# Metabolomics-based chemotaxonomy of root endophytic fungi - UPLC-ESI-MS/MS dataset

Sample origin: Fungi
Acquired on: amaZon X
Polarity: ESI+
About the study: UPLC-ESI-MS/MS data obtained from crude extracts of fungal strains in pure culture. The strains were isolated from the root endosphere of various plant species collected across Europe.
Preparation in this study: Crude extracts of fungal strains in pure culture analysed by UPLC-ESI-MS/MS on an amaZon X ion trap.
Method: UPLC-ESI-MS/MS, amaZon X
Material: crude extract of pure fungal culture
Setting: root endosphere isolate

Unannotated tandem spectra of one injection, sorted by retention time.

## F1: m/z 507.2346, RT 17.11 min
S (>30%)	195.105 299.129 349.124 350.209 455.402 489.354
M (10-30%)	183.069 196.073 243.136 246.274 251.098 261.194 268.320 300.149 301.074 325.118 331.677 335.281 348.033 351.163 377.111 381.146 394.274 421.238 434.274 446.327 457.429 461.341 478.378 487.390 488.336 491.410 492.201 499.773
W (<10%)	307.189 446.994

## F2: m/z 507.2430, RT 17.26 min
S (>30%)	246.241 251.133 299.086 349.175 350.257 455.503 489.406 505.258
M (10-30%)	195.007 199.983 242.212 243.145 247.143 253.243 256.316 279.232 281.203 284.295 300.109 301.175 308.178 322.270 351.070 351.270 370.241 377.123 379.930 381.155 422.294 423.368 428.272 434.197 447.077 457.401 462.340 491.479

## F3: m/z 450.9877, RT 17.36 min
S (>30%)	190.141 306.213 322.246
M (10-30%)	134.077 191.113 307.260 312.389 323.287 378.304 379.211
W (<10%)	135.109 170.094 189.201 193.953 195.050 210.110 211.187 224.116 235.154 239.060 250.054 282.172 311.056 321.055 337.071 338.086 338.332 357.272 369.317 380.303 394.302 395.320 405.240 407.125 432.464 435.242

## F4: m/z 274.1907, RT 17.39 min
S (>30%)	254.230 256.196
W (<10%)	102.105 106.029 157.084 213.126 255.131

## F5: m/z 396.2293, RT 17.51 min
S (>30%)	134.112 323.263 340.355 341.326
M (10-30%)	269.130 311.140 324.240 349.192 376.948 377.240 394.481
W (<10%)	131.171 134.994 144.119 149.115 160.053 166.834 200.178 211.002 217.068 224.036 251.273 266.133 270.182 283.146 284.295 285.220 297.195 322.155 325.231 326.940 335.199 348.170 351.182 359.928 378.134

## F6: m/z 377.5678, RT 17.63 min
S (>30%)	251.103 293.134
M (10-30%)	183.087 197.095 227.167 253.171 269.179 283.217 294.139 297.153 307.172
W (<10%)	157.080 171.054 185.092 195.029 199.104 209.147 213.108 214.112 223.082 225.114 237.152 239.066 241.213 252.090 254.180 265.170 279.174 284.180 308.224 311.156 321.145 335.171

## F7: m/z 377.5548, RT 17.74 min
S (>30%)	251.145 293.216
M (10-30%)	183.154 195.106 227.146 239.062 252.168 253.116 269.113 283.203 294.153 297.232 307.163 311.264 321.189 335.188
W (<10%)	135.092 143.063 157.002 158.994 171.112 199.085 209.081 211.214 213.153 225.179 237.033 269.258 270.157 279.134 291.171 308.064 308.712 319.190 322.147 358.169

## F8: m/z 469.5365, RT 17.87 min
S (>30%)	299.194 300.189 327.178 328.146 335.113 337.117 339.111 406.204 412.257 433.240
M (10-30%)	212.960 317.306 326.209 328.681 340.201 341.048 343.163 379.312 385.226 391.214 392.223 405.232 407.240 413.245 413.712 419.249 420.735 421.266 425.720 426.307 433.770 434.266 435.253 440.363 440.770 441.310

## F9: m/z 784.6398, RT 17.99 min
S (>30%)	258.959 494.428 495.178 501.281 504.415 505.302 554.303 599.460 602.482 612.585 614.426 628.209 641.652 644.241 687.123 699.403 700.053 735.902 738.511 738.747 743.111 744.070 747.741 752.416 758.178 758.842 759.153 759.302 762.129 763.517 764.151 764.463 765.265 766.129 768.993 772.399

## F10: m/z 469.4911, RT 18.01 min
S (>30%)	299.179 300.210 337.114 339.155 341.142 405.258 426.707 434.755
M (10-30%)	258.105 283.119 300.705 335.137 338.177 340.124 343.193 378.226 379.171 385.283 391.246 392.198 393.217 399.235 399.726 406.289 412.751 413.275 420.191 427.290 427.771 432.756 433.252 433.802 434.276 440.229 441.261 448.269

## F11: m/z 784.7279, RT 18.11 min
S (>30%)	367.262 400.765 502.273 522.241 528.258 542.304 551.434 580.709 597.509 601.452 602.617 613.530 624.448 637.384 643.738 653.053 654.292 655.303 686.385 696.671 718.463 722.289 730.556 736.136 740.581 744.491 746.089 750.803 751.358 762.845 764.808 766.012 772.550 772.973 773.810 774.822

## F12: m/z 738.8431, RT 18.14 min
S (>30%)	456.394 474.397 482.362
M (10-30%)	236.112 457.409 475.365 483.364 500.381
W (<10%)	458.403 501.302 696.500 720.512 728.350

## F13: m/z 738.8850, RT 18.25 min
S (>30%)	456.344 474.381 482.380
M (10-30%)	236.077 457.297 475.365 483.364 500.390
W (<10%)	412.487 457.399 458.336 501.290 597.505 599.418 721.528

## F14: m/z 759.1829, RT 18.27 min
S (>30%)	321.178 324.309 339.272 478.055 496.347 502.116 504.072 575.523 578.524 603.576 632.178 646.022 663.709 670.615 681.035 701.893 710.866 711.303 712.588 716.422 719.150 722.194 729.991 730.868 732.346 733.289 737.501 738.840 739.304 740.538 741.279 747.894 748.946 751.869 756.652 757.574

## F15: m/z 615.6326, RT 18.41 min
S (>30%)	568.530 569.605 570.019 596.358 597.399 598.421
M (10-30%)	269.131 493.551 504.334 515.609 523.407 541.145 545.397 554.725 555.870 568.929 570.490 570.819 571.291 571.866 573.086 573.971 575.484 575.858 578.341 581.030 585.182 590.082 592.255 592.489 594.927 595.927 597.867 607.283 611.283 613.832

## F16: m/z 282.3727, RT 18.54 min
S (>30%)	247.196 265.184
M (10-30%)	121.118 135.090 137.072 149.134 163.044 198.195 201.964 221.967 253.889 259.791 260.918 261.161 263.162 280.872
W (<10%)	123.057 170.087 177.219 181.115 183.944 193.110 204.965 212.008 219.935 237.850 245.070 245.267 246.137 248.090 258.785 260.189 262.856 263.890 264.079 266.095

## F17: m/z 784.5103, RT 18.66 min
S (>30%)	302.182 439.830 683.352 696.475 721.841 723.583 723.935 724.162 724.396 724.723 728.918 736.567 737.956 738.348 738.612 739.212 739.933 742.408 745.115 747.067 748.853 749.411 762.626 772.727 782.936
M (10-30%)	613.485 631.486 684.578 691.745 718.357 725.574 729.942 735.882 741.210 764.492 767.681

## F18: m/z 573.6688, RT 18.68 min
S (>30%)	513.722 527.734
M (10-30%)	511.774 514.698 525.820 526.882 528.183 528.721 532.137 533.219 533.662 534.038 534.391
W (<10%)	499.763 508.720 512.746 514.092 514.402 528.410 531.117 531.715 532.420 532.740 534.778 535.118 535.428 536.247 536.632 536.930 537.253 538.441 539.147 547.932 548.686 565.471

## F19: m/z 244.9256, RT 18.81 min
S (>30%)	173.029
M (10-30%)	120.082 183.862 200.017 201.885 202.968 215.017 217.142 219.895 228.958
W (<10%)	100.046 121.141 131.064 170.832 170.991 177.085 178.103 186.928 197.866 198.919 201.126 213.000 217.995 218.835 225.055 227.091 235.147 240.834

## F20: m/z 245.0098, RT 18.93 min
S (>30%)	172.924
M (10-30%)	120.070 217.131 226.066
W (<10%)	131.053 136.022 151.147 171.002 175.036 175.931 183.902 195.928 196.991 200.080 202.940 203.933 209.932 213.931 218.210 219.896 221.245 221.772 222.834 223.772 226.948 229.087 229.915 233.754

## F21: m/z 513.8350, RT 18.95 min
S (>30%)	454.907 467.740 468.932 470.801 471.747 476.030 484.692 486.507 486.848 487.271 487.687 489.133 489.938 490.208 490.677 491.501 491.894 492.339 493.008 494.846 495.151 500.297 503.600 504.129 504.352 505.122 505.583 506.226 506.655 507.151 507.491 507.883 508.420 508.888 510.054 511.683

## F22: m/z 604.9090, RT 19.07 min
S (>30%)	340.836 507.334 534.740 536.709 543.428 543.928 544.885 555.616 564.214 569.175 575.909 582.897 583.585 585.338 589.241
M (10-30%)	189.146 369.272 370.335 510.704 540.585 557.022 558.025 558.621 565.798 584.897 585.156 585.746 587.179 587.496
W (<10%)	321.798 505.548 557.548 558.373 558.964 580.110 588.861

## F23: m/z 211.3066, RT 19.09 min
S (>30%)	183.030 191.178 191.905 192.242 192.858 193.120 193.928
M (10-30%)	163.864 200.801
W (<10%)	165.143

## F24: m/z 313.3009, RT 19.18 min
S (>30%)	103.069 109.063 137.107 257.176 293.120
M (10-30%)	116.928 123.005 139.127 146.978 179.085 183.053 207.084 219.182 220.923 237.060 238.117 239.031 248.178 249.803 253.047 258.187 263.272 269.813 277.284 283.766 290.272 298.854 310.023
W (<10%)	111.022 123.929 173.068 229.211 248.931 267.709 284.961 295.793

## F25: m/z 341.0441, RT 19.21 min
S (>30%)	117.034 123.116 135.109 137.170 149.052 151.928 167.124 175.116 181.148 191.115 227.162 229.116 247.275 248.184 265.138 268.772 280.129 281.027 283.245 285.205 294.744 295.897 296.252 296.774 317.772 321.212 322.898 324.028
M (10-30%)	121.115 136.022 242.986 249.146 280.834 285.293 286.303 314.227

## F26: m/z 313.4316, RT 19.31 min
S (>30%)	109.056 123.092 257.193 289.728
M (10-30%)	111.136 117.053 125.027 127.053 136.897 139.139 146.959 159.105 215.147 237.140 238.835 239.270 244.084 248.870 252.835 254.732 256.869 266.883 269.723 284.959 286.266 290.203 293.815 296.252 297.678 310.022
W (<10%)	132.987 151.171 200.991 240.163 268.862 283.803

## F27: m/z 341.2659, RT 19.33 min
S (>30%)	103.084 109.077 137.042 163.144 265.170 283.007 283.231 285.205 294.809 304.180 320.710 322.277
M (10-30%)	117.006 132.959 136.146 150.991 159.178 171.929 195.022 205.116 214.084 219.084 247.219 279.869 286.053 295.157 297.703 305.303 319.772 323.043 326.712
